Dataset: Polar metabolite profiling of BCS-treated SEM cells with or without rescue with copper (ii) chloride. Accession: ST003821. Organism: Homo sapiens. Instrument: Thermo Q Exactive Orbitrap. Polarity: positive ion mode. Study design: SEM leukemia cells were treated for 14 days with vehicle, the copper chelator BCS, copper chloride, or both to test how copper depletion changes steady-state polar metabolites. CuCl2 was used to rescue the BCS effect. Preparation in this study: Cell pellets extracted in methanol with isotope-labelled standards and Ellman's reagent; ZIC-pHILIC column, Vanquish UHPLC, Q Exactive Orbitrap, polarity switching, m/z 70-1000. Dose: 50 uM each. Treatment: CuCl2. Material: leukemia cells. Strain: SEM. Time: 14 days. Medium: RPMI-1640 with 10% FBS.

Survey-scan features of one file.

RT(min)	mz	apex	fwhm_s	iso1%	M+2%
14.87	827.918	7.0e4	14	-	-
14.92	712.214	1.2e5	32	-	-
14.99	189.135	3.1e5	20	-	-
15.30	164.091	8.0e4	107	-	-
15.30	621.189	6.1e4	31	-	-
15.32	113.071	2.0e5	107	-	-
15.32	180.044	8.0e4	317	-	-
15.66	304.899	8.1e4	250	-	-
15.66	623.565	7.3e4	12	-	-
15.68	336.022	8.8e4	96	-	-
15.68	147.076	6.8e4	140	-	-
15.71	710.216	1.3e5	37	-	-
15.71	154.086	8.9e4	162	-	-
15.71	137.096	8.4e4	428	-	-
15.71	168.102	6.4e4	194	-	-
15.71	212.106	6.1e4	11	-	-
15.71	189.123	6.0e4	197	-	-
15.73	311.178	9.0e4	121	-	-
15.73	621.564	6.4e4	40	-	-
15.73	253.154	6.4e4	141	-	-
15.76	828.086	6.1e4	46	-	-
15.78	155.107	2.0e5	506	-	-
15.78	712.358	1.1e5	53	-	-
15.78	193.134	1.0e5	205	-	-
15.78	254.175	7.6e4	165	-	-
15.81	117.070	1.5e5	113	-	-
15.81	173.136	8.8e4	101	-	-
15.81	158.081	6.8e4	478	-	-
15.81	252.144	6.7e4	149	-	-
15.83	623.188	6.7e4	26	-	-
15.86	710.359	8.5e4	15	-	-
15.88	234.149	1.0e5	385	-	-
15.88	353.206	6.3e4	201	-	-
15.93	278.902	7.3e4	243	-	-
15.99	383.216	1.1e5	222	-	-
15.99	365.205	6.9e4	136	-	-
16.01	712.071	1.5e5	35	-	-
16.01	250.988	8.5e4	127	-	-
16.01	428.274	8.2e4	96	-	-
16.01	139.050	6.2e4	130	-	-
16.04	322.909	9.7e4	247	-	-
16.04	198.112	9.5e4	122	-	-
16.04	158.118	8.0e4	104	-	-
16.04	464.372	7.1e4	105	-	-
16.04	828.252	7.0e4	46	-	-
16.04	227.102	6.6e4	144	-	-
16.11	315.174	6.3e5	116	28	-
16.11	214.091	5.8e5	92	-	-
16.11	168.138	2.1e5	156	-	-
16.11	194.085	1.9e5	73	-	-
16.11	436.340	1.5e5	82	29	-
16.11	190.107	1.5e5	142	-	-
16.11	170.118	1.3e5	220	-	-
16.11	162.076	8.4e4	104	-	-
16.11	213.094	7.2e4	93	-	-
16.11	212.105	7.0e4	24	-	-
16.11	100.039	6.9e4	125	-	-
16.14	212.084	8.1e4	66	-	-
16.14	431.382	7.0e4	79	-	-
16.14	87.104	6.5e4	200	-	-
16.16	196.170	5.9e4	81	-	-
16.19	188.128	9.5e4	507	-	-
16.19	203.062	8.8e4	116	-	-
16.19	212.085	8.0e4	49	-	-
16.19	270.116	7.2e4	130	-	-
16.21	172.133	6.5e5	197	-	-
16.21	112.087	2.1e5	119	-	-
16.21	95.060	1.7e5	134	-	-
16.21	169.134	1.0e5	176	-	-
16.21	289.248	7.8e4	66	-	-
16.21	230.175	7.5e4	156	-	-
16.21	360.230	6.5e4	66	-	-
16.21	155.118	6.3e4	203	-	-
16.24	109.101	9.3e4	314	-	-
16.24	173.117	9.3e4	217	-	-
16.24	238.180	5.9e4	200	-	-
16.29	335.944	6.9e4	182	-	-
16.34	177.055	1.0e5	515	-	-
16.37	277.179	7.8e4	98	-	-
16.42	173.081	6.6e4	223	-	-
16.44	198.149	8.3e4	469	-	-
16.44	273.253	7.6e4	67	-	-
16.49	250.051	1.7e5	197	-	-
16.52	400.242	1.0e5	121	-	-
16.52	421.320	7.9e4	488	-	-
16.54	138.091	2.4e5	524	-	-
16.54	284.196	1.2e5	64	-	-
16.54	198.124	1.1e5	96	-	-
16.54	621.439	8.4e4	40	-	-
16.54	212.105	6.5e4	8	-	-
16.54	227.200	6.2e4	358	-	-
16.57	261.121	7.6e4	164	-	-
16.57	621.314	7.3e4	18	-	-
16.57	212.087	6.1e4	40	-	-
16.60	252.159	1.0e5	95	-	-
16.60	156.138	6.9e4	431	-	-
16.60	135.080	6.0e4	424	-	-
16.60	277.200	6.0e4	209	-	-
16.62	152.047	7.3e5	741	-	-
16.72	311.944	1.7e5	174	-	-
16.75	73.065	7.6e4	237	-	-
17.00	444.378	9.1e4	80	-	-
17.13	477.367	7.4e4	94	-	-
17.16	378.899	1.1e5	170	-	-
17.18	256.984	6.5e4	181	-	-
17.21	280.983	6.5e4	197	-	-
17.31	270.148	3.7e5	69	12	-
17.31	302.243	7.6e4	84	-	-
17.31	461.358	6.7e4	89	-	-
17.34	449.336	1.3e5	95	26	-
17.34	367.092	1.0e5	61	-	-
17.34	441.269	8.3e4	75	-	-
17.34	518.256	6.5e4	90	-	-
17.39	152.128	1.3e5	509	-	-
17.39	157.122	6.3e4	386	-	-
17.46	346.981	9.2e4	139	-	-
17.49	233.967	1.6e5	153	-	-
17.54	274.994	1.2e5	145	-	-
17.57	352.920	1.1e5	173	-	-
17.59	197.017	1.5e5	118	-	-
17.64	257.968	1.4e5	162	-	-
17.64	297.959	1.1e5	126	-	-
17.69	375.936	1.5e5	185	-	-
17.72	198.001	2.3e5	133	-	-
17.80	87.092	1.2e5	234	-	-
17.80	135.076	1.1e5	29	-	-
17.80	210.100	8.0e4	63	-	-
17.80	709.929	7.7e4	9	-	-
17.87	274.944	1.5e5	106	-	-
17.87	174.001	1.2e5	121	-	-
17.87	440.942	7.5e4	34	-	-
17.90	161.050	1.9e5	129	-	-
17.90	452.880	1.4e5	145	-	-
17.90	193.095	6.3e4	187	-	-
17.92	351.936	2.4e5	164	-	-
17.92	418.892	6.2e4	52	-	-
17.95	390.877	5.9e4	86	-	-
18.05	119.040	1.4e5	94	-	-
18.08	273.960	9.8e4	95	-	-
18.10	374.902	3.4e5	86	-	-
18.13	143.040	4.1e5	130	-	-
18.13	438.840	1.1e5	43	-	-
18.13	120.024	1.1e5	127	-	-
18.13	422.864	8.2e4	28	-	-
18.15	296.925	2.1e5	31	-	-
18.15	378.873	9.2e4	28	-	-
18.18	362.897	9.5e4	9	-	-
18.18	400.855	7.2e4	14	-	-
18.21	218.949	1.0e5	23	-	-
18.21	405.198	8.5e4	183	-	-
18.21	414.848	7.3e4	11	-	-
18.23	464.842	6.1e4	6	-	-
18.23	396.846	6.1e4	13	-	-
18.31	215.164	7.1e4	308	-	-
18.33	199.169	3.0e5	646	-	-
18.33	428.020	1.6e5	185	-	-
18.33	139.112	1.4e5	558	-	-
18.33	143.107	1.3e5	186	-	-
18.33	151.112	1.2e5	500	-	-
18.36	141.113	6.6e4	13	-	-
18.38	158.165	4.5e5	53	-	-
18.38	484.894	2.8e5	37	-	-
18.41	75.055	1.2e5	16	-	-
18.41	142.123	9.4e4	18	-	-
18.43	84.963	2.3e5	12	-	-
18.43	128.915	2.3e5	23	-	-
18.43	98.984	1.3e5	244	-	-
18.43	356.855	1.1e5	9	-	-
18.43	315.936	7.9e4	6	-	-
18.45	168.953	2.7e5	13	-	-
18.45	540.349	2.3e5	10	-	-
18.45	287.221	1.1e5	211	-	-
18.48	128.945	7.4e5	20	-	-
18.48	771.776	4.3e5	22	-	-
18.48	886.759	4.2e5	23	-	-
18.48	320.903	3.2e5	23	-	-
18.48	848.711	2.6e5	19	-	-
18.48	302.904	2.2e5	23	-	-
18.48	425.286	2.2e5	28	-	-
18.48	213.110	1.6e5	26	-	-
18.48	70.753	1.4e5	18	-	-
18.48	171.099	1.1e5	15	-	-
18.50	605.791	7.8e5	20	-	-
18.50	645.807	6.9e5	19	-	-
18.50	917.763	6.6e5	18	-	-
18.50	954.678	5.6e5	13	-	-
18.50	939.745	4.2e5	16	-	-
18.50	709.778	3.8e5	18	-	-
18.50	812.299	3.3e5	15	-	-
18.50	426.867	3.0e5	20	-	-
18.50	316.919	3.0e5	23	-	-
18.50	602.348	3.0e5	19	64	-
18.50	697.316	2.9e5	20	77	-
18.50	866.718	2.8e5	19	-	-
18.50	442.899	2.7e5	22	-	-
18.50	593.805	2.5e5	19	-	-
18.50	504.849	2.5e5	15	-	-
18.50	803.279	2.5e5	13	-	-
18.50	509.348	2.3e5	15	-	-
18.50	717.325	2.1e5	16	-	-
18.50	422.883	2.1e5	22	-	-
18.50	273.167	2.1e5	22	-	-
18.50	436.355	2.0e5	18	-	-
18.50	250.949	2.0e5	25	-	-
18.50	646.308	1.7e5	22	-	-
18.50	70.315	1.7e5	16	-	-
18.50	498.356	1.5e5	18	-	-
18.50	731.758	1.5e5	15	-	-
18.50	719.299	1.4e5	13	-	-
18.50	100.752	1.3e5	15	-	-
18.50	91.420	1.3e5	12	-	-
18.50	107.070	1.3e5	116	-	-
18.53	749.793	8.1e5	19	21	-
18.53	687.795	7.3e5	15	-	-
18.53	758.812	7.3e5	20	-	-
18.53	656.799	7.0e5	16	-	-
18.53	413.859	6.9e5	19	-	-
18.53	583.809	6.5e5	18	-	-
18.53	802.778	6.3e5	18	-	-
18.53	128.245	4.5e5	13	-	-
18.53	644.336	4.4e5	13	-	-
18.53	823.291	4.1e5	13	107	-
18.53	129.667	4.0e5	15	-	-
18.53	677.305	3.9e5	6	120	-
18.53	979.761	3.7e5	23	-	-
18.53	926.781	3.7e5	18	-	-
18.53	625.799	3.6e5	15	-	-
18.53	824.761	3.5e5	12	-	-
18.53	739.309	3.5e5	18	128	-
18.53	102.974	3.2e5	18	-	-
18.53	173.078	3.2e5	25	-	-
18.53	554.812	3.2e5	19	-	-
18.53	770.306	3.1e5	16	-	-
18.53	750.295	3.0e5	9	57	-
18.53	854.287	2.7e5	22	85	-
18.53	441.296	2.6e5	19	-	-
18.53	773.749	2.6e5	12	-	-
18.53	919.735	2.3e5	20	-	-
18.53	186.956	2.3e5	22	-	-
18.53	896.281	2.3e5	22	-	-
18.53	938.274	2.1e5	15	-	-
18.53	75.200	1.7e5	19	-	-
18.53	747.827	1.7e5	20	-	-
18.53	77.642	1.7e5	10	-	-
18.53	226.937	1.7e5	23	-	-
18.53	857.730	1.6e5	20	-	-
18.53	249.965	1.5e5	18	-	-
18.53	191.128	1.3e5	562	-	-
18.55	990.753	7.5e5	18	-	-
18.55	559.853	7.3e5	20	-	-
18.55	950.731	6.5e5	16	-	-
18.55	729.789	6.3e5	18	-	-
18.55	212.033	6.0e5	31	-	-
18.55	625.784	5.3e5	23	-	-
18.55	959.750	5.2e5	19	-	-
18.55	413.265	4.7e5	26	-	-
18.55	897.752	4.4e5	13	-	-
18.55	572.802	3.8e5	18	-	-
18.55	835.754	3.5e5	16	-	-
18.55	655.327	3.5e5	19	-	-
18.55	686.324	3.5e5	18	-	-
18.55	888.735	3.5e5	18	-	-
18.55	663.845	3.3e5	19	-	-
18.55	213.146	3.1e5	23	-	-
18.55	711.751	3.0e5	15	-	-
18.55	84.963	2.9e5	16	-	-
18.55	292.920	2.9e5	23	-	-
18.55	793.759	2.6e5	19	-	-
18.55	215.125	2.5e5	28	-	-
18.55	624.326	2.5e5	15	-	-
18.55	801.307	2.1e5	16	-	-
18.55	633.345	2.0e5	23	-	-
18.55	981.734	2.0e5	10	-	-
18.55	815.743	2.0e5	20	-	-
18.55	418.870	1.9e5	28	-	-
18.55	73.196	1.7e5	10	-	-
18.55	520.339	1.6e5	19	-	-
18.55	918.264	1.4e5	12	-	-
18.55	356.912	1.4e5	23	-	-
18.55	82.089	1.3e5	15	-	-
18.55	77.641	7.6e4	16	-	-
18.58	778.823	7.7e5	19	-	-
18.58	910.717	5.0e5	16	-	-
18.58	393.862	4.8e5	22	-	-
18.58	667.790	4.4e5	18	-	-
18.58	751.766	4.1e5	18	-	-
18.58	855.758	3.9e5	23	-	-
18.58	615.809	3.8e5	20	59	-
18.58	946.785	3.5e5	18	-	-
18.58	865.279	3.4e5	13	-	-
18.58	455.863	3.4e5	16	-	-
18.58	332.915	3.1e5	19	-	-
18.58	762.757	3.1e5	12	-	-
18.58	106.971	3.1e5	12	-	-
18.58	166.975	3.0e5	29	-	-
18.58	870.696	3.0e5	18	-	-
18.58	82.026	2.8e5	25	-	-
18.58	104.008	2.5e5	29	-	-
18.58	877.741	2.3e5	18	-	-
18.58	876.269	2.3e5	20	-	-
18.58	517.864	2.2e5	20	-	-
18.58	705.833	2.2e5	20	-	-
18.58	593.329	2.2e5	19	-	-
18.58	675.333	2.2e5	16	-	-
18.58	949.260	2.1e5	22	-	-
18.58	438.878	1.9e5	20	-	-
18.58	70.315	1.9e5	12	-	-
18.58	846.739	1.8e5	20	-	-
18.58	268.893	1.8e5	35	-	-
18.58	442.874	1.8e5	19	-	-
18.58	519.820	1.4e5	7	-	-
18.58	86.974	9.4e4	7	-	-
18.60	553.814	6.9e5	20	-	-
18.60	234.905	6.5e5	23	-	-
18.60	842.794	5.7e5	16	-	-
18.60	937.773	5.7e5	20	-	-
18.60	128.962	5.6e5	25	-	-
18.60	590.854	5.3e5	22	-	-
18.60	487.867	4.8e5	18	-	-
18.60	866.751	4.6e5	16	-	-
18.60	740.780	4.5e5	13	-	-
18.60	862.804	3.6e5	19	-	-
18.60	932.699	3.5e5	22	-	-
18.60	781.297	2.8e5	20	71	-
18.60	488.868	2.8e5	16	-	-
18.60	340.859	2.7e5	22	-	-
18.60	666.318	2.4e5	23	-	-
18.60	72.758	2.3e5	18	-	-
18.60	638.793	2.2e5	15	-	-
18.60	721.773	2.2e5	15	53	-
18.60	621.851	2.1e5	20	-	-
18.60	169.980	1.9e5	19	-	-
18.60	70.754	1.7e5	10	-	-
18.60	252.025	1.7e5	29	-	-
18.60	551.341	1.6e5	12	-	-
18.60	837.720	1.6e5	26	-	-
18.60	462.145	1.3e5	35	-	-
18.60	360.895	1.2e5	22	-	-
18.60	72.757	9.6e4	20	-	-
18.62	497.855	7.8e5	22	-	-
18.62	813.770	5.5e5	18	-	-
18.62	477.845	4.9e5	19	-	-
18.62	728.317	4.3e5	16	64	-
18.62	594.802	4.3e5	22	-	-
18.62	582.337	3.3e5	19	-	-
18.62	770.805	2.8e5	12	-	-
18.62	526.831	2.7e5	20	-	-
18.62	908.741	2.5e5	22	-	-
18.62	378.878	2.5e5	34	-	-
18.62	613.335	2.3e5	23	-	-
18.62	172.152	2.3e5	436	-	-
18.62	686.825	2.3e5	22	-	-
18.62	708.307	2.3e5	23	-	-
18.62	700.760	2.2e5	16	-	-
18.62	360.877	2.1e5	22	-	-
18.62	266.944	1.9e5	16	-	-
18.62	689.768	1.8e5	25	-	-
18.62	484.842	1.8e5	31	-	-
18.62	194.115	1.8e5	26	-	-
18.62	907.272	1.8e5	22	-	-
18.62	141.091	1.6e5	51	-	-
18.62	657.300	1.5e5	12	-	-
18.62	88.978	1.0e5	20	-	-
18.65	157.083	6.2e5	26	-	-
18.65	128.246	3.1e5	18	-	-
18.65	834.282	3.0e5	13	-	-
18.65	970.740	2.7e5	20	-	-
18.65	128.936	2.3e5	29	-	-
18.65	929.757	2.1e5	20	-	-
18.65	976.662	1.9e5	16	-	-
18.65	315.935	1.8e5	9	-	-
18.65	805.753	1.7e5	12	-	-
18.65	308.885	1.7e5	35	-	-
18.65	115.095	1.5e5	86	-	-
18.65	885.289	1.5e5	13	-	-
18.65	249.185	1.4e5	59	-	-
18.65	209.942	1.3e5	12	-	-
18.65	792.789	1.2e5	18	-	-
18.67	217.104	2.9e5	23	-	-
18.67	759.313	1.8e5	20	-	-
18.67	972.714	1.8e5	19	-	-
18.67	695.844	1.5e5	9	-	-
18.67	292.908	1.4e5	32	-	-
18.67	378.904	1.4e5	25	-	-
18.67	219.174	1.3e5	82	-	-
18.67	327.077	1.0e5	81	-	-
18.67	77.642	1.0e5	6	-	-
18.67	192.138	9.8e4	84	-	-
18.70	72.081	3.8e5	34	-	-
18.70	675.834	2.1e5	7	-	-
18.70	186.944	1.8e5	24	-	-
18.70	466.885	1.6e5	9	-	-
18.70	248.931	9.1e4	7	-	-
18.70	157.122	7.3e4	10	-	-
18.72	352.899	1.4e5	28	-	-
18.72	405.198	1.2e5	10	-	-
18.75	180.964	6.6e5	41	-	-
18.75	286.928	3.7e5	35	-	-
18.75	447.346	3.5e5	25	-	-
18.75	312.907	1.8e5	32	-	-
